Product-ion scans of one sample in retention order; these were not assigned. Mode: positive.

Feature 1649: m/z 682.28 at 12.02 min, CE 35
strong (>30%): 416.91 254.97
medium (5-30%): 583.85 578.65 486.73 325.00
weak (<5%): 599.14 566.01 545.54 544.38 421.83 416.10 324.37

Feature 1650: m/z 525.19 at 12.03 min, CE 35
strong (>30%): 421.91
weak (<5%): 379.05 206.78

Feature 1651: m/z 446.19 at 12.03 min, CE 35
strong (>30%): 428.66 428.01 371.17 343.03 325.26
medium (5-30%): 400.10 399.21 348.11 303.99 284.21 266.04 264.94 204.16 192.81

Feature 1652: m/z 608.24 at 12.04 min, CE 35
strong (>30%): 510.00 338.79 324.85
medium (5-30%): 518.70 505.10 501.03 486.81 446.17 428.30 343.11 342.45 320.82 307.17 289.14

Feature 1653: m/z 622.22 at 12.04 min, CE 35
strong (>30%): 523.84 519.08 500.58 338.89 324.79 320.99 304.09
medium (5-30%): 524.44 479.49 465.20 460.34 357.01 353.20 302.93

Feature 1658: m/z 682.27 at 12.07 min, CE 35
strong (>30%): 416.98 324.93 255.00
medium (5-30%): 584.23 583.47 579.13 546.19 544.40 486.98 414.25 323.93 306.97 254.38
weak (<5%): 340.26

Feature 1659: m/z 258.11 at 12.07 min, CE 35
strong (>30%): 103.93

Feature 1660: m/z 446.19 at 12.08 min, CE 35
strong (>30%): 428.06 342.99
medium (5-30%): 428.80 382.32 357.98 353.55 340.15 326.00 325.08 302.00 284.09 244.18 193.23 145.66

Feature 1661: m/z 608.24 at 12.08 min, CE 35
strong (>30%): 428.20 324.88
medium (5-30%): 509.98 505.51 504.28 486.68 462.16 446.55 342.65 339.00 303.43 288.36 284.08 253.14

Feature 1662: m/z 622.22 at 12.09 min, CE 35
strong (>30%): 524.22 518.91 357.14 338.87 324.82 321.02 304.12 266.07
medium (5-30%): 519.54 423.14 314.15 302.80 247.98 181.98

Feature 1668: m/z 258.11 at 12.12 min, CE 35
strong (>30%): 103.93

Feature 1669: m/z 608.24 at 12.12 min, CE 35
strong (>30%): 504.91 343.03 324.99 289.10 288.46
medium (5-30%): 510.17 496.17 486.68 445.37 428.42 416.48 409.22 339.06 320.96

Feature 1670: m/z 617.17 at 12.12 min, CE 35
strong (>30%): 518.99 455.24 335.35
medium (5-30%): 599.12 543.21 525.19 515.14 363.23 338.92 309.58 308.59 299.18 298.16 258.48

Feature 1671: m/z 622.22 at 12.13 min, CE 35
strong (>30%): 524.00 519.13 320.99 304.26
medium (5-30%): 603.98 460.06 357.03 349.47 338.81 325.01 280.02 266.04 247.84 242.47

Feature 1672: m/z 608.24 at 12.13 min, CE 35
strong (>30%): 590.87 573.09 519.06 511.09 510.47 469.68 455.24 447.23 444.91 404.07 325.95 325.11 288.95 210.95

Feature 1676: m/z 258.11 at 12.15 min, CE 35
strong (>30%): 103.94

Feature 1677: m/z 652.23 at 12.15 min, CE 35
strong (>30%): 486.79 324.96 288.96
medium (5-30%): 504.88 490.04 472.04 342.94 321.05 310.08 306.95 295.98 288.29 258.94 253.03

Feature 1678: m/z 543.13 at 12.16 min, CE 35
strong (>30%): 381.07 363.15
weak (<5%): 524.38 444.92

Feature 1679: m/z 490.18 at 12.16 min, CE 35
strong (>30%): 147.94
medium (5-30%): 360.13 329.31 240.22
weak (<5%): 473.33 456.13 375.30 356.93 343.04 335.46 325.19 309.53 296.25

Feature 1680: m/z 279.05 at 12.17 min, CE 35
strong (>30%): 260.96 180.96
medium (5-30%): 233.15 222.77 192.10 172.88 162.98 98.82
weak (<5%): 264.30 236.17 220.13 144.85 134.91 108.90

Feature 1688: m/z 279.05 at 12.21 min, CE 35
strong (>30%): 260.87 180.94
medium (5-30%): 251.02 236.24 178.87 162.97 108.88 98.91
weak (<5%): 262.08 224.17 219.12 201.19 150.12 126.60

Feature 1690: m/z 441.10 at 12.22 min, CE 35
strong (>30%): 423.02 343.00 324.93 260.84
medium (5-30%): 422.01 306.84 303.45 279.36 272.02 258.34 243.06 235.30 180.75 163.09

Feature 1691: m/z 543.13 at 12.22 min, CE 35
strong (>30%): 381.09 363.15
weak (<5%): 371.30 362.51

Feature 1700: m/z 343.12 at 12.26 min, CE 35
strong (>30%): 324.96
weak (<5%): 289.10 180.96 162.76

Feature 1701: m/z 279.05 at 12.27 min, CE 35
strong (>30%): 260.94 180.84
medium (5-30%): 250.92 236.44 219.04 216.09 150.05 145.19 98.95
weak (<5%): 270.04 261.56 165.07 132.20 127.02

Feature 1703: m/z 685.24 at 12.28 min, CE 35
strong (>30%): 666.90 665.92 504.55 486.80 342.69 324.36
medium (5-30%): 648.69 631.02 625.17 624.17 557.52 403.07 343.31 325.11

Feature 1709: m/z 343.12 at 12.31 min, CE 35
strong (>30%): 324.95
medium (5-30%): 289.02
weak (<5%): 180.97 162.93

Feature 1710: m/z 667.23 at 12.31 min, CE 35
strong (>30%): 648.86 487.07 486.36 324.96
medium (5-30%): 613.06 598.25 557.19 505.02 495.79 494.62 384.64 342.92 312.91 289.01

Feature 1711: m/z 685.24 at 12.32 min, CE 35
strong (>30%): 666.96 649.01 513.92 504.79 497.36 342.58 341.32 324.86
medium (5-30%): 631.27 598.48 565.00 521.16 486.69 254.45

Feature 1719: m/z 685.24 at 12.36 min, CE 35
strong (>30%): 667.79 666.83 649.03 523.02 505.00 324.64
medium (5-30%): 650.21 522.15 488.08 487.11 486.27 403.02 343.11 341.77

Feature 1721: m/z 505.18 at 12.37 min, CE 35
strong (>30%): 486.86 343.10 325.14 197.05
medium (5-30%): 504.78 487.71 331.22 308.66 301.31 296.47 255.26 254.35
weak (<5%): 256.62 177.09

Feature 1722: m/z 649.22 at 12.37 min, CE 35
strong (>30%): 486.81 324.96
medium (5-30%): 288.71 270.80
weak (<5%): 632.21 612.97 591.47 456.33 450.91 307.22

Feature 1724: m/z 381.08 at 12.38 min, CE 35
strong (>30%): 291.19 290.42
medium (5-30%): 363.24 344.86 334.89 303.48 228.22 218.89 213.18 200.80 158.04
weak (<5%): 318.97 156.11

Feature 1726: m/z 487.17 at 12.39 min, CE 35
strong (>30%): 469.21 450.48 427.11 325.20 324.54 162.97
medium (5-30%): 442.57 372.99 370.81 322.42 307.64 288.89 276.24 199.20

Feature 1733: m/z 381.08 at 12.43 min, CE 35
strong (>30%): 290.45 218.99
medium (5-30%): 371.31 353.37 336.13 320.83 291.12 281.21 247.23 200.87 200.07 197.33 155.96
weak (<5%): 151.24

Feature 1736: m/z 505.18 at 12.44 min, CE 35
strong (>30%): 487.67 335.57 325.88 307.62 294.38 290.12 268.35 163.87
medium (5-30%): 398.40 326.61 325.06 309.54 271.94 262.38

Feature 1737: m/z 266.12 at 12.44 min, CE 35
strong (>30%): 248.05
weak (<5%): 230.12 119.88

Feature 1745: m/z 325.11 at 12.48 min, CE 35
strong (>30%): 289.92
medium (5-30%): 308.04 289.30 272.01 260.08 259.47 253.90 162.84 128.01
weak (<5%): 268.64 247.98 163.92 144.88 126.96

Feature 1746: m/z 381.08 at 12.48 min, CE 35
strong (>30%): 290.62 219.03
medium (5-30%): 363.54 321.13 201.05 156.18
weak (<5%): 362.27 235.19

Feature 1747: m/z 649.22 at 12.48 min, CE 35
strong (>30%): 488.00 325.94 325.08
medium (5-30%): 621.40 586.73 489.10 487.01 408.14 372.44 288.84 271.15 253.12 208.15 193.14

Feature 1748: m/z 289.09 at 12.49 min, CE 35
strong (>30%): 271.07 253.17 126.92
medium (5-30%): 259.22 243.07 235.07 225.10 223.15 211.03 207.07 205.01 193.01 180.99 144.97

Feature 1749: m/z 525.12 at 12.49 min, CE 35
strong (>30%): 363.12

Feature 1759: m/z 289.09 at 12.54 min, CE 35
strong (>30%): 271.07 253.02 126.86
medium (5-30%): 261.02 259.21 243.03 241.08 229.09 224.97 223.10 210.97 207.04 162.81 144.86

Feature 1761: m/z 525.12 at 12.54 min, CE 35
strong (>30%): 363.07

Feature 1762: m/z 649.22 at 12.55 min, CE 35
strong (>30%): 489.22
medium (5-30%): 621.03 553.07 525.16 368.88 343.23 327.21 325.91 324.99 204.93
weak (<5%): 601.74 465.03 335.62 253.97

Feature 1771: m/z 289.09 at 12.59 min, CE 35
strong (>30%): 271.08 253.11 126.99
medium (5-30%): 259.15 242.97 241.07 228.99 222.92 211.07 207.01 180.88 165.08 163.00 144.90

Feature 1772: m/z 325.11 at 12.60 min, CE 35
strong (>30%): 290.89
medium (5-30%): 309.10 290.28 288.94 273.02 271.03 261.02 255.00 162.79 144.92 126.98
weak (<5%): 288.31 253.01 164.98

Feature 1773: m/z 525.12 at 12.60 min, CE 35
strong (>30%): 363.09
medium (5-30%): 354.17

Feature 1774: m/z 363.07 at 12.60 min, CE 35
strong (>30%): 345.09 281.31
medium (5-30%): 353.71 282.34 273.05 272.26 242.11 200.07 198.23 170.92 156.99 108.96
weak (<5%): 327.24 224.26

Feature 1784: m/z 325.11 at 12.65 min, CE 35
strong (>30%): 290.80
medium (5-30%): 308.94 288.93 273.08 270.84 261.00 260.24 254.98 164.74 162.90
weak (<5%): 272.47 258.80 252.93 126.95

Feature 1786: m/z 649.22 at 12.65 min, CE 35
strong (>30%): 489.16 326.94
medium (5-30%): 621.23 525.28 479.50 364.08 325.93 325.11 308.71 290.50 289.82 269.26
weak (<5%): 288.56

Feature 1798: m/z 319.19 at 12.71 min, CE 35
strong (>30%): 160.00

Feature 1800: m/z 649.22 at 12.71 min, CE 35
strong (>30%): 489.27
medium (5-30%): 632.60 577.59 524.91 333.01 327.32 326.00 273.13
weak (<5%): 589.46 569.49 492.24 471.30 380.71 363.09

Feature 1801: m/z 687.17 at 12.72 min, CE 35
strong (>30%): 525.20
medium (5-30%): 363.13

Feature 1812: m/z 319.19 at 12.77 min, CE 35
strong (>30%): 159.97

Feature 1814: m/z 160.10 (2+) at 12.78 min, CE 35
strong (>30%): 87.85
medium (5-30%): 101.90
weak (<5%): 113.97 99.93 57.81

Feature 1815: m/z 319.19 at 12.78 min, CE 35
strong (>30%): 161.07 160.00

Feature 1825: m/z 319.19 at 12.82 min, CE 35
strong (>30%): 159.98

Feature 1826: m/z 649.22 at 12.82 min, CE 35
strong (>30%): 325.04
medium (5-30%): 487.34 486.60 288.85 270.88 253.10 223.08
weak (<5%): 612.71 504.93 450.77 421.13 396.07 277.12 246.89

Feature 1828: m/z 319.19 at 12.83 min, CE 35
strong (>30%): 161.00 159.98

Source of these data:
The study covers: Daucus carota, Capsicum annuum, Malus pumila, Brassica oleracea var. italica
MS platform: LTQ-FT (Thermo Fisher Scientific)
Run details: organism: Citrus sinensis; isolate: KDRI2022_SE62_KP011; tissue: peeled fruit
Dataset: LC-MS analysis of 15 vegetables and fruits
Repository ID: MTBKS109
